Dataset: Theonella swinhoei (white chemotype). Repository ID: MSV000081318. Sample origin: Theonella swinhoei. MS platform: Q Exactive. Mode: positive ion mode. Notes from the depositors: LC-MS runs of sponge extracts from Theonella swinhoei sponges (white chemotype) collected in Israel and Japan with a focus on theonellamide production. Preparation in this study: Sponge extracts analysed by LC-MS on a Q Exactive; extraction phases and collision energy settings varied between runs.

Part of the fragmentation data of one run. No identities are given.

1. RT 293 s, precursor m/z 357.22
102.068 27
123.117 6
124.081 16
130.123 12
131.070 5
133.086 100
134.089 6
143.094 11
146.094 8
155.099 10
177.112 28
202.107 5
285.009 30
286.010 11
287.007 6
338.804 5
355.069 8

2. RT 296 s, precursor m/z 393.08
113.060 86
133.086 16
139.075 8
149.023 100
150.027 13
167.034 9
246.986 5
263.043 4
286.010 4
287.007 8
288.007 12
289.005 5
301.059 6
335.131 10
358.068 21
359.066 7

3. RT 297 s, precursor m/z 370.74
113.060 5
268.978 12
285.009 100
286.010 22
287.007 11
299.061 8
355.069 18
356.071 6

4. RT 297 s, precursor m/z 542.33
157.086 17
177.112 17
180.888 37
197.117 17
206.904 24
208.883 22
218.904 29
220.921 23
222.899 25
226.894 29
229.129 22
234.899 16
236.914 37
240.909 17
243.122 20
260.913 18
262.929 20
264.909 22
274.928 18
276.945 32
278.929 24
278.961 32
290.924 21
292.940 39
309.155 31
457.276 34
496.289 20
542.331 100

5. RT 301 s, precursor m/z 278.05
113.060 15
118.943 14
136.953 9
149.023 49
160.989 46
176.985 5
177.005 6
179.000 100

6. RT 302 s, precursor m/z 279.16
113.060 15
118.943 15
136.953 9
149.023 71
150.027 7
160.989 42
177.005 5
179.000 100
180.003 6
226.894 4

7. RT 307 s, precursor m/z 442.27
123.117 23
159.065 8
173.081 7
190.107 4
216.123 100
230.139 93
242.139 4
256.154 5

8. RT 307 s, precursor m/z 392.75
113.060 39
124.081 8
133.086 46
149.023 100
150.027 10
167.034 9
177.112 10
245.982 11
246.985 4
263.992 7
285.009 5
286.010 6
287.007 19
288.006 8
301.058 5
335.130 6
357.068 16
358.068 15
359.065 8

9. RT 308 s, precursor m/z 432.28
131.071 4
133.086 100
134.089 8
149.023 4
175.075 8
177.112 28
208.953 15
210.950 13
239.127 4
285.010 18
286.009 7
287.006 5
306.859 7
344.974 7
352.821 7
355.070 12
356.070 5
360.029 5
361.027 5
387.777 5
413.077 5
415.253 5

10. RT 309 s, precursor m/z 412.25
114.063 87
133.086 100
134.090 4
139.033 5
139.076 9
157.086 22
161.046 12
162.044 4
177.112 25
182.191 4
183.059 9
184.057 9
248.034 4
292.060 4
340.820 8
355.084 11

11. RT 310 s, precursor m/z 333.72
98.985 100
100.989 5
102.068 5
102.128 4
103.076 11
133.086 15
158.995 6
174.991 6
176.989 11
202.984 7
205.001 7
220.995 12
222.991 5
239.006 7
245.031 4
245.069 11
263.043 11
263.081 8
265.038 5
275.021 4
281.053 6
288.849 13
306.860 15

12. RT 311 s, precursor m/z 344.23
98.985 100
103.076 4
133.086 14
174.992 48
176.989 10
251.000 9
252.997 5

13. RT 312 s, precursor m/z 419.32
133.086 15
139.075 4
149.023 51
150.027 5
177.112 5
215.037 5
233.047 11
258.091 10
274.013 7
288.849 8
301.146 9
306.860 11
319.156 6
331.084 4
417.209 100

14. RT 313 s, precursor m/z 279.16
113.060 15
118.943 14
136.953 10
149.023 61
150.027 6
160.989 45
177.005 5
179.000 100
180.002 6
226.893 5

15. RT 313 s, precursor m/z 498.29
139.075 16
153.091 6
157.086 16
177.112 13
197.081 5
197.118 8
199.096 43
200.100 5
241.107 14
241.143 11
243.123 100
244.126 13
417.209 6

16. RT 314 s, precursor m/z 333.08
98.985 100
102.068 5
103.076 12
133.086 15
174.991 5
176.989 10
220.995 4
245.069 4
288.849 5
306.860 4

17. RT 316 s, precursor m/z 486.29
139.016 14
143.070 18
169.086 43
177.112 40
185.081 18
227.904 22
241.860 27
243.857 13
245.914 28
246.922 35
253.141 38
254.144 25
263.880 25
263.923 16
264.889 14
281.890 26
286.953 17
304.920 16
314.948 14
336.803 16
338.801 14
350.925 20
390.956 19
423.739 13
426.934 17
426.999 100
428.928 17
445.011 43

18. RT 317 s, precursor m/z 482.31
133.086 94
134.089 6
139.075 17
145.086 7
153.091 5
157.086 14
167.093 9
171.101 4
177.112 24
183.065 5
185.081 12
199.097 15
211.095 4
221.138 4
223.064 8
225.112 14
229.106 5
239.149 5
241.106 4
243.123 29
244.126 5
253.141 100
254.144 11
283.175 4
299.062 10
340.819 5
390.773 5
425.828 6

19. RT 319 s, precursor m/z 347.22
98.985 100
103.076 5
133.086 12
174.992 31
176.989 22
201.992 4
245.982 37
252.997 8
263.992 25
288.849 7
305.852 11
306.860 7

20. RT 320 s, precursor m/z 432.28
133.086 100
134.089 8
149.023 5
175.075 10
177.112 27
208.953 11
210.950 12
239.127 6
285.009 15
286.009 4
306.859 10
344.975 6
352.822 4
355.070 10
360.029 6
361.026 5
387.775 5
390.773 4
413.075 6

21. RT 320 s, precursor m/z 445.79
133.086 19
149.045 20
167.055 24
177.112 6
216.123 7
225.043 12
230.139 4
324.986 8
341.016 8
342.995 11
343.996 4
359.028 100
360.029 38
361.026 26
362.027 5

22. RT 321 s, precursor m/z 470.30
131.070 5
133.086 100
134.089 6
153.091 62
154.095 8
171.102 12
173.060 31
177.112 23
217.086 6
253.141 4
283.117 6
336.802 4
338.801 6
340.822 7
426.043 17
427.043 10
428.042 6
435.333 7
442.034 21
443.034 16
444.031 8
453.344 17
454.348 6
468.103 5

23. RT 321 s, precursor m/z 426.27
124.081 15
131.070 5
133.086 100
134.090 4
146.094 4
153.091 37
154.095 4
169.050 5
173.060 14
177.112 32
202.107 5
245.925 4
253.140 5
253.963 6
295.963 5
297.953 9
315.963 12
335.806 5
338.804 6
340.822 8
365.818 6
367.807 15
368.815 4
384.735 6
385.818 29

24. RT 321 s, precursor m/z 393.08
113.060 95
133.086 8
149.023 100
150.027 12
167.034 8
287.007 8
288.007 10
289.005 4
335.130 10
358.068 15
359.065 7

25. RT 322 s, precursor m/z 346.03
98.985 100
133.086 6
174.992 38
176.989 16
245.982 16
251.000 5
252.997 6
263.992 10
305.852 6
306.859 4

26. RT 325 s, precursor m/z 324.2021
55.935 6
67.016 29
68.024 6
72.938 9
89.940 7
90.948 10
92.071 4
102.948 4
107.951 5
113.060 100
113.977 6
114.063 8
116.964 5
131.987 6
133.966 5
147.982 5
148.990 7
151.977 5
163.976 5
165.992 12
190.028 5
204.044 6

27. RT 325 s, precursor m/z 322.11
90.948 5
113.060 100
147.982 4
148.990 4
163.976 6
165.992 13
173.078 12
190.028 13
200.049 5
204.044 16
206.023 5
247.063 6
248.070 7

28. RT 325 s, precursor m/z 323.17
90.948 4
113.060 100
114.063 6
163.976 4
165.992 10
173.078 7
190.028 10
200.049 5
204.044 13
206.023 5
248.070 5

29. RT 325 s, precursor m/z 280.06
89.940 15
90.948 23
102.948 9
107.951 10
113.060 18
115.956 10
116.964 11
131.987 9
133.966 10
143.987 9
146.974 17
147.982 11
148.990 17
149.023 92
150.027 10
151.977 12
159.982 11
161.997 100
163.976 34
164.985 14
165.992 30
175.977 9
176.013 14
179.000 13
192.008 11
204.007 19
205.016 28
206.023 37

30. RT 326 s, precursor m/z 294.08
89.940 36
90.948 68
102.948 29
107.951 23
116.964 35
129.971 22
133.966 31
143.987 48
146.974 69
147.981 38
148.989 66
149.961 22
151.977 40
161.997 88
163.976 73
164.985 32
165.992 100
175.976 67
176.013 30
181.050 38
189.991 28
190.028 43
192.007 34
204.005 23
204.044 75
206.023 50
219.032 33
220.003 91
